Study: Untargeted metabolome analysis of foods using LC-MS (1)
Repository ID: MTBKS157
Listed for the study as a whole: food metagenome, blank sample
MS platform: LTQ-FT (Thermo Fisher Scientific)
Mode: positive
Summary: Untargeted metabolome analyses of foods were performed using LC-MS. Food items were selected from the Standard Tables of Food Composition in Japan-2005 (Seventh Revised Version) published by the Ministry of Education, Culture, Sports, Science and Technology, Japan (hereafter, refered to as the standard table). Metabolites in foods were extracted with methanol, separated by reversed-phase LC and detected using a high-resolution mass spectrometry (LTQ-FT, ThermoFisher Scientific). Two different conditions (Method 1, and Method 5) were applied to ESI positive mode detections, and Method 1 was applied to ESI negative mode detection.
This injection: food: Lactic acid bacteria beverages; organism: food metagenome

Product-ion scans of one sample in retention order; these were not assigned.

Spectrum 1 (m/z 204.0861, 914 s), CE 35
dominant [> 20 %]: m/z 113.9760,125.9487,138.0181,143.9161,156.0130,168.0100,186.0356
intermediate [5–20 %]: m/z 95.8661,126.9593,144.9952,149.9972,186.9412
minor [≤ 5 %]: m/z 83.9667,162.0144

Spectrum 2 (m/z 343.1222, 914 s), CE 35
dominant [> 20 %]: m/z 325.0145
intermediate [5–20 %]: m/z 252.8146,282.9291,289.1059,315.2868
minor [≤ 5 %]: m/z 162.8243,259.2988,297.2769,306.9658,325.8707

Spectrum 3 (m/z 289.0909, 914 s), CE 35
dominant [> 20 %]: m/z 253.1270,271.0247,280.0381
intermediate [5–20 %]: m/z 117.0036,126.8321,144.9009,173.0421,199.0425,200.0891,208.0538,211.0345,225.0475,229.0001,240.9581,243.0373,261.1073
minor [≤ 5 %]: m/z 162.8278,259.0610

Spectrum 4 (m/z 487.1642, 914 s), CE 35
dominant [> 20 %]: m/z 325.0640,468.9222
intermediate [5–20 %]: m/z 271.3021,288.3329,288.9569,324.3800,367.1910,396.9293,433.3204,450.4819,451.1921,469.5518
minor [≤ 5 %]: m/z 217.2353,306.9126,315.8315,381.1294,415.0724

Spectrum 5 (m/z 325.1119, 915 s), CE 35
dominant [> 20 %]: m/z 270.9962,288.8673,306.9752
intermediate [5–20 %]: m/z 126.9947,134.9938,144.9405,162.8904,229.0476,241.0575,247.0391,253.1089,258.8587,268.1442,269.1478
minor [≤ 5 %]: m/z 216.8660

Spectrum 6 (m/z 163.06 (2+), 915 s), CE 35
dominant [> 20 %]: m/z 116.9104,134.9411,144.9816
intermediate [5–20 %]: m/z 102.8530,114.9149,126.9451
minor [≤ 5 %]: m/z 84.9287,97.0076

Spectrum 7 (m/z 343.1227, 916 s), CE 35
dominant [> 20 %]: m/z 325.2668
intermediate [5–20 %]: m/z 199.0206,271.2507,274.9596,279.2291,297.1965,307.3479,313.1429,315.0327,326.3829
minor [≤ 5 %]: m/z 162.9992,165.0579,233.0588,238.9273,269.2034,289.2491,301.1263,336.8700

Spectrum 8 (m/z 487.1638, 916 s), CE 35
dominant [> 20 %]: m/z 288.8621,324.9967,396.9674
intermediate [5–20 %]: m/z 271.1400,306.9470,362.2266,372.0919,389.1056,451.0184,468.7757,469.4195,478.5245
minor [≤ 5 %]: m/z 294.7497,355.1211,362.8617,405.3459,414.7551,459.3246

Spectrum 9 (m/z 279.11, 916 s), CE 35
dominant [> 20 %]: m/z 243.0531,261.0337
intermediate [5–20 %]: m/z 164.9529,201.0334,204.8408,214.8707,219.1661,225.0328,233.1125,235.1872,237.1079,249.1230,251.1597
minor [≤ 5 %]: m/z 185.0540,217.0704,221.1417,231.1261

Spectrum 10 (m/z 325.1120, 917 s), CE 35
dominant [> 20 %]: m/z 288.8656,307.0569
intermediate [5–20 %]: m/z 144.9474,162.8419,229.0357,240.7854,246.9990,253.0721,258.8396,271.0687
minor [≤ 5 %]: m/z 126.9899,134.9912,216.9541,268.1590,269.2520

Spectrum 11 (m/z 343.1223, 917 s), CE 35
dominant [> 20 %]: m/z 324.6743,325.2785
intermediate [5–20 %]: m/z 162.9721,181.1070,218.9035,221.0270,229.0996,234.8940,259.1382,269.0933,283.0453,288.8105,297.2961,299.2103,306.8542,313.3911,314.7719,336.7260

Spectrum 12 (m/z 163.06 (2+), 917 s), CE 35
dominant [> 20 %]: m/z 116.9742,134.8065,144.9520
intermediate [5–20 %]: m/z 114.8716,126.8469
minor [≤ 5 %]: m/z 102.8561,120.8222

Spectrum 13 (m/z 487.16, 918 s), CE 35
dominant [> 20 %]: m/z 288.9540,324.8990,450.9023
intermediate [5–20 %]: m/z 259.0682,261.0713,306.9062,391.1024,396.7807,424.3424,445.5125,468.5338
minor [≤ 5 %]: m/z 235.2684,271.2713,376.2073,433.1166,451.5263

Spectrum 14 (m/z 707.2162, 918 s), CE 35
dominant [> 20 %]: m/z 365.2889
intermediate [5–20 %]: m/z 536.0297
minor [≤ 5 %]: m/z 689.7053

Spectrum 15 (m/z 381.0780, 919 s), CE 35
dominant [> 20 %]: m/z 200.9415,218.9763,291.0586,362.9456
intermediate [5–20 %]: m/z 193.1222,319.0226,357.7725
minor [≤ 5 %]: m/z 145.0818,264.9098,292.1287,303.1234,311.7694,345.0429

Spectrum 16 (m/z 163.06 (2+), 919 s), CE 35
dominant [> 20 %]: m/z 116.9087,134.8929,144.8579
intermediate [5–20 %]: m/z 102.8045,114.9667,126.9857
minor [≤ 5 %]: m/z 85.0299,96.8243

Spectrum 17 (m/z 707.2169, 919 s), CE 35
dominant [> 20 %]: m/z 365.2867
intermediate [5–20 %]: m/z 544.3077
minor [≤ 5 %]: m/z 535.2324,536.3820

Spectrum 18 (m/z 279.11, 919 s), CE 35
dominant [> 20 %]: m/z 233.1179,242.9864,261.1536
intermediate [5–20 %]: m/z 164.9008,191.1376,201.0973,205.1432,215.1457,219.0839,221.0197,231.1859,250.9549
minor [≤ 5 %]: m/z 116.9203,177.1905,193.1279,194.8229,206.9859,224.8956

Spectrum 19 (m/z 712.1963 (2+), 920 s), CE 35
dominant [> 20 %]: m/z 541.0136,738.9802
intermediate [5–20 %]: m/z 370.0282

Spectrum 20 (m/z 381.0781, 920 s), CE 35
dominant [> 20 %]: m/z 200.9108,219.0853,290.2458,291.1727,362.8839,371.9154
intermediate [5–20 %]: m/z 153.1316,249.1484,252.3047,267.1474,281.0762,292.3134,299.0986,335.2351,336.1506,345.2767
minor [≤ 5 %]: m/z 230.8087,354.3604

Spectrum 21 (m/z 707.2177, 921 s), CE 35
dominant [> 20 %]: m/z 365.2796
intermediate [5–20 %]: m/z 534.3474,535.4388
minor [≤ 5 %]: m/z 527.2125,536.1702

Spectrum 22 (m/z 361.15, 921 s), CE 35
dominant [> 20 %]: m/z 325.0504,325.9267,343.2259,344.0861
intermediate [5–20 %]: m/z 179.8982,253.2821,271.0326,279.1043,289.2807,289.9754,300.9874,302.7766,307.8987,332.1553,352.2503
minor [≤ 5 %]: m/z 199.0897,246.1705,315.3130

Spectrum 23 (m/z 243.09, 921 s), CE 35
dominant [> 20 %]: m/z 207.0125,225.0746
intermediate [5–20 %]: m/z 165.1337,178.9937,183.0402,194.9971,196.9682,201.0166,213.0481,215.1575
minor [≤ 5 %]: m/z 128.8742,133.0085,153.0553,162.9412,177.0688,180.9775,189.0676,199.1234

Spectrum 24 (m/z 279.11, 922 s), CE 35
dominant [> 20 %]: m/z 232.9988,242.9776,261.0260
intermediate [5–20 %]: m/z 164.9083,214.9688,219.0825,220.9097,224.8825,231.0307,237.2370,251.1293
minor [≤ 5 %]: m/z 235.1494,236.2926,249.2368,269.9048

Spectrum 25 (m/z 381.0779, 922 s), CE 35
dominant [> 20 %]: m/z 200.9800,218.9745,290.2271,291.0806,321.1316,345.0157,362.1453,363.1557,364.2752
intermediate [5–20 %]: m/z 133.0736,195.0619,237.0204,249.0620,289.0769,324.9273,327.3199,344.1433,353.0461

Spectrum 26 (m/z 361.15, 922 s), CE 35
dominant [> 20 %]: m/z 325.8463,342.9816,343.8693
intermediate [5–20 %]: m/z 180.0183,289.8190
minor [≤ 5 %]: m/z 277.7842,308.0018,333.2374

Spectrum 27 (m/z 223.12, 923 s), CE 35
dominant [> 20 %]: m/z 177.0165,186.9328,204.9513
intermediate [5–20 %]: m/z 144.9825,149.0108,158.9960,163.0086,168.9807,181.0005,193.0259,195.0831
minor [≤ 5 %]: m/z 97.0134,179.0862

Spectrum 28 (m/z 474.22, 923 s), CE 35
dominant [> 20 %]: m/z 162.8331,311.9765,324.9606,342.9425,362.3450,455.9709
intermediate [5–20 %]: m/z 144.9032,271.1841,294.1043
minor [≤ 5 %]: m/z 288.9448,307.1005

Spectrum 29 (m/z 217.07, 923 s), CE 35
dominant [> 20 %]: m/z 169.0225,181.0226,199.0554
minor [≤ 5 %]: m/z 138.9509,156.9205,188.9662

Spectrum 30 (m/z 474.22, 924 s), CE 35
dominant [> 20 %]: m/z 162.8256,294.0283,312.0382,324.9756,342.9466,456.1028
intermediate [5–20 %]: m/z 144.9248,288.8562,306.3543,307.2086,362.2271,362.9115,384.0352
minor [≤ 5 %]: m/z 305.0627,353.9580,438.2636,457.1629

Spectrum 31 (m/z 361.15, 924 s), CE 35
dominant [> 20 %]: m/z 315.1633,326.0854,343.1013
intermediate [5–20 %]: m/z 226.9529,240.8642,256.9575,270.9669,282.9680,288.9639,297.1316,301.2120,312.7713,319.1839,342.0465,344.0403
minor [≤ 5 %]: m/z 268.8867,290.1422,306.8532

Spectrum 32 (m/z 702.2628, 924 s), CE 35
dominant [> 20 %]: m/z 361.0997,532.1959,541.1629,617.2527,684.8109
intermediate [5–20 %]: m/z 343.1426,458.6919,469.2182,505.3229,559.0673,571.4724,589.3713,661.2900,686.4183

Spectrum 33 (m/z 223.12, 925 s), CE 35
dominant [> 20 %]: m/z 176.9885,204.9685
intermediate [5–20 %]: m/z 163.0237,180.9851,186.9678,193.0839,195.0720
minor [≤ 5 %]: m/z 126.8904,158.9271,168.9886,179.0107,207.0805

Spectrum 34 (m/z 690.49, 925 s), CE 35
dominant [> 20 %]: m/z 244.9304,258.1254,528.3809,672.3754

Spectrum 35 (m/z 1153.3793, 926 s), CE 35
dominant [> 20 %]: m/z 523.7829,722.1095,943.5825,1025.9722,1054.7334

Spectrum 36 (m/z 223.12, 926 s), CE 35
dominant [> 20 %]: m/z 176.9083,186.9859,204.9272
intermediate [5–20 %]: m/z 96.9664,126.8295,158.9062,162.9711,168.9610,181.0561,195.0735
minor [≤ 5 %]: m/z 192.9259

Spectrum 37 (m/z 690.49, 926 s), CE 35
dominant [> 20 %]: m/z 366.1039,445.4301,481.7386,509.8173,518.4139,528.2435,559.0307,561.2303,572.4363,574.5502,630.1397,672.1554
intermediate [5–20 %]: m/z 356.0623,494.0689

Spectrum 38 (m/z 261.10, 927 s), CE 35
dominant [> 20 %]: m/z 215.1617,219.0613,225.0837,233.2171,243.0743
intermediate [5–20 %]: m/z 98.9646,147.0098,177.0607,179.1353,187.0992,189.0148,190.9937,203.0275,204.9947,206.1784,217.0459,244.2300,246.1614

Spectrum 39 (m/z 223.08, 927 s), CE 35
dominant [> 20 %]: m/z 176.9763,187.0156,204.9374
intermediate [5–20 %]: m/z 163.0099,179.0246,192.9781,195.1215
minor [≤ 5 %]: m/z 96.9843,139.0318,148.9468,155.0766,168.9789,181.0677

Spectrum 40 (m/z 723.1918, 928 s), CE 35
dominant [> 20 %]: m/z 381.3515,449.1042,511.3632,625.0509,705.6103,719.2662
intermediate [5–20 %]: m/z 451.3361,621.0181

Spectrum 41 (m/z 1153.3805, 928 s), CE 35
dominant [> 20 %]: m/z 647.6281,926.1295

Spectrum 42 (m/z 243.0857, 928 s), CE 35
dominant [> 20 %]: m/z 207.0682,225.0318
intermediate [5–20 %]: m/z 164.9881,179.0956,195.1103,197.0501,215.1285
minor [≤ 5 %]: m/z 126.9925,177.1033,181.0473

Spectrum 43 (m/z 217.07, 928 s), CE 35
dominant [> 20 %]: m/z 168.9731,181.0263,199.0424
intermediate [5–20 %]: m/z 138.9960,189.1439
minor [≤ 5 %]: m/z 126.9848,153.0813,156.9869,171.1035

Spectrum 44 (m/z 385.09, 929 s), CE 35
dominant [> 20 %]: m/z 276.9331,294.9614,325.0698,348.9718,367.0144
intermediate [5–20 %]: m/z 258.9682,264.8727,307.0159,336.9783
minor [≤ 5 %]: m/z 281.1046,365.9986

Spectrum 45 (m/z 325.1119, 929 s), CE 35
dominant [> 20 %]: m/z 268.0754,269.1747,270.1697,289.8805
intermediate [5–20 %]: m/z 127.1120,163.8305,213.1208,253.9557,259.8009,272.1585,284.0006,308.0832
minor [≤ 5 %]: m/z 146.1481,227.1141,241.1180,242.0401,258.8569,296.1115

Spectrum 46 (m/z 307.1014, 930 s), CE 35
dominant [> 20 %]: m/z 271.0856,289.0878
intermediate [5–20 %]: m/z 144.8317,162.9000,199.0765,228.9160,240.9047,242.9924,261.2487,279.1104
minor [≤ 5 %]: m/z 117.0092,181.0139,211.0042,217.1120,247.1298,253.0609,259.0519

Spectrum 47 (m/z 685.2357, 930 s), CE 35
dominant [> 20 %]: m/z 324.8152,414.4556,467.0186,585.7925,667.3476
intermediate [5–20 %]: m/z 340.8297,342.9196,469.3286,479.4369,505.2626,668.7210

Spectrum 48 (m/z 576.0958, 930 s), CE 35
dominant [> 20 %]: m/z 396.0474,414.0063,456.0845,486.0552,557.7326
intermediate [5–20 %]: m/z 395.1027,435.9109,498.0382,515.8147,558.5339
minor [≤ 5 %]: m/z 293.9824,325.3192,378.0625,416.0485,429.3799

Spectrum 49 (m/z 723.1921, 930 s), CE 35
dominant [> 20 %]: m/z 381.1411,478.9976,548.3995,551.9047,617.7731,711.1750
intermediate [5–20 %]: m/z 333.0590,441.0094,471.7739,547.4966,704.6076

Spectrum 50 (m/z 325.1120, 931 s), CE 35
dominant [> 20 %]: m/z 269.2547,290.0392,308.1339
intermediate [5–20 %]: m/z 126.8362,128.0323,144.9816,163.8357,212.0450,224.2611,253.8017,258.8404,268.0502,270.1434,271.8945,289.1917
minor [≤ 5 %]: m/z 145.8696,162.8759,259.7642

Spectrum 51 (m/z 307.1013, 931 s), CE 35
dominant [> 20 %]: m/z 271.0807,289.0307
intermediate [5–20 %]: m/z 144.9173,162.9816,199.0777,228.9672,241.0441,243.0289,253.0186,260.9953
minor [≤ 5 %]: m/z 126.8820,205.1278,211.0222,216.8846,247.0807,259.0045,277.0734,278.9899

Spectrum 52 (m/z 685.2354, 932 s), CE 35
dominant [> 20 %]: m/z 342.9224,469.1383,486.5568,492.6600,505.2535,603.1765,648.7581,652.2853,666.6507,667.3240
intermediate [5–20 %]: m/z 384.2087,463.1798,467.3701,480.1996,513.9297,541.1423,624.4312,630.6552

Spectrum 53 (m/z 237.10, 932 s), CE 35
dominant [> 20 %]: m/z 191.1102,201.0936,219.0301
intermediate [5–20 %]: m/z 177.0566,192.9979,195.1482,207.0485,209.0569
minor [≤ 5 %]: m/z 162.9854,173.0218

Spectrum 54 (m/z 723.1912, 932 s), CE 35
dominant [> 20 %]: m/z 367.1650,381.2510,385.2244,543.0425,568.5837,590.8925,704.5483
intermediate [5–20 %]: m/z 600.2907,625.4034,633.3553

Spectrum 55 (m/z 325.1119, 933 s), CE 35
dominant [> 20 %]: m/z 268.1916,269.2349,272.1454,289.8604,308.1360
intermediate [5–20 %]: m/z 126.9859,144.8717,162.9816,164.0359,235.9741,245.1053,254.0139,260.1847,270.2133,288.9568
minor [≤ 5 %]: m/z 212.1349,248.2340,296.1248

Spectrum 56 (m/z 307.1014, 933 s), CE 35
dominant [> 20 %]: m/z 271.1036,289.1172
intermediate [5–20 %]: m/z 126.9709,144.9648,162.8710,181.0559,198.9453,229.0263,241.0109,242.9901,247.0417,253.0570,259.1234,261.0669,279.1328
minor [≤ 5 %]: m/z 211.0363,218.9408,225.0648

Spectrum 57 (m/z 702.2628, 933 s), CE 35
dominant [> 20 %]: m/z 416.4532,441.2273,521.8517,539.6050,577.5731,593.5192,666.8721,679.9507,684.0489,685.4489
intermediate [5–20 %]: m/z 360.1465

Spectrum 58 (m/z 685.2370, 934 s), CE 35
dominant [> 20 %]: m/z 317.0565,324.7849,342.3920,343.1854,468.2003,487.2191,514.0450,649.7302,666.1844,666.8561
intermediate [5–20 %]: m/z 250.9552,396.9808,486.4694,493.1466,569.4890,610.5725,658.0681,667.7374

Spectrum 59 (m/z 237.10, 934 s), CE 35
dominant [> 20 %]: m/z 191.0807,219.0630
intermediate [5–20 %]: m/z 167.1848,173.1340,177.1323,189.1607,192.9990,195.0129,207.1066,209.1206
minor [≤ 5 %]: m/z 149.1024,153.1723,163.0500,175.0053,181.0140

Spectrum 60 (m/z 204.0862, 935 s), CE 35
dominant [> 20 %]: m/z 113.9648,125.9802,138.0032,143.9433,156.0118,168.0004,185.9815
intermediate [5–20 %]: m/z 83.9480,95.9557,126.9850,144.9449,150.0535,187.0843
minor [≤ 5 %]: m/z 84.9836,162.0198

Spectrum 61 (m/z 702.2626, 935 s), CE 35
dominant [> 20 %]: m/z 293.8298,325.7942,449.9354,496.9119,558.1882,581.5718

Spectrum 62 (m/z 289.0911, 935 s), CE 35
dominant [> 20 %]: m/z 253.0075,271.0242,280.0851
intermediate [5–20 %]: m/z 126.9319,144.9119,198.9730,199.9303,208.0979,211.0443,222.8246,229.1359,241.0375,243.1255,261.0934
minor [≤ 5 %]: m/z 186.9613,225.0047,235.0116,259.1191

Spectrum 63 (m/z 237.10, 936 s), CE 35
dominant [> 20 %]: m/z 190.9297,219.0781
intermediate [5–20 %]: m/z 163.0112,177.0141,193.1451,195.0539,201.1466,206.9121,209.0785
minor [≤ 5 %]: m/z 133.0154,145.0755,146.8693,150.8606,167.0990,173.0839

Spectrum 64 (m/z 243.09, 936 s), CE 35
dominant [> 20 %]: m/z 206.9841,215.0892,225.0062
intermediate [5–20 %]: m/z 153.0213,164.8862,177.0796,179.0562,183.1274,187.1032,194.9992,197.0362,201.0503
minor [≤ 5 %]: m/z 138.9203,161.1291,169.0663,175.0070

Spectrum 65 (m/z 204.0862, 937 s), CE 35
dominant [> 20 %]: m/z 113.9837,125.9572,143.9149,167.9618,186.0549
intermediate [5–20 %]: m/z 83.9348,95.9688,126.9886,137.9543,144.9974,149.9158,156.0602,187.0373
minor [≤ 5 %]: m/z 162.0323

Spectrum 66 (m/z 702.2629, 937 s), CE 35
dominant [> 20 %]: m/z 342.8336,474.1960,519.8634,540.4030,655.7993,684.7489

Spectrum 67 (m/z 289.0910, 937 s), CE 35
dominant [> 20 %]: m/z 253.0063,271.0928,280.0359
intermediate [5–20 %]: m/z 116.9696,126.9733,144.9518,173.0049,181.1137,198.9852,203.0349,208.0082,211.0289,229.1133,235.0918,241.0918,243.1552,258.9635,261.1101

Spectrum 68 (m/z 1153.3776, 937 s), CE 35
dominant [> 20 %]: m/z 318.4390,434.6010,779.3857,1036.8074

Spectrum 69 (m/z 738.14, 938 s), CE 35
dominant [> 20 %]: m/z 396.1378,456.1479,557.8837,576.0762,648.2005,720.5313
intermediate [5–20 %]: m/z 293.9438,309.0375,328.3721,413.7949,486.0392,497.8789,540.2574,571.4496,654.5421,678.4790,690.8951,725.2256

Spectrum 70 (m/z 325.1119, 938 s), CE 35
dominant [> 20 %]: m/z 271.0016,288.9305,306.9842
intermediate [5–20 %]: m/z 126.9691,144.9687,162.8900,228.9841,241.0655,253.0681,258.3201,258.9276,268.1847
minor [≤ 5 %]: m/z 216.9276,247.1266,269.2463

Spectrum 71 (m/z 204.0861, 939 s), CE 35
dominant [> 20 %]: m/z 113.9321,125.9968,137.9923,143.9074,156.0049,167.9814,186.0119
intermediate [5–20 %]: m/z 83.9381,95.9331,126.9721,144.9967,149.9685,187.0533
minor [≤ 5 %]: m/z 162.0143

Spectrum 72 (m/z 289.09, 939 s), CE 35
dominant [> 20 %]: m/z 253.1508,271.0388,280.1141
intermediate [5–20 %]: m/z 116.9347,127.0059,144.9021,162.9296,187.0559,199.0353,208.0204,211.0980,223.1621,225.0161,228.9362,235.1440,241.0756,243.1238,261.2164

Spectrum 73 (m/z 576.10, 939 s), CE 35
dominant [> 20 %]: m/z 395.9734,413.8879,456.1153,486.0807,558.0869
intermediate [5–20 %]: m/z 294.1093,324.0576,395.0370,411.0877,437.9212,453.8366,546.3740,557.4478
minor [≤ 5 %]: m/z 306.0486,429.1722,468.0772,521.4210,540.0475

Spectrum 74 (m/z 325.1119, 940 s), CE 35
dominant [> 20 %]: m/z 270.9695,288.9074,306.9783
intermediate [5–20 %]: m/z 144.8887,162.8654,229.0778,240.8397,246.9893,252.9628,258.8836,269.2736
minor [≤ 5 %]: m/z 126.9341,216.8909,258.2061,268.2505
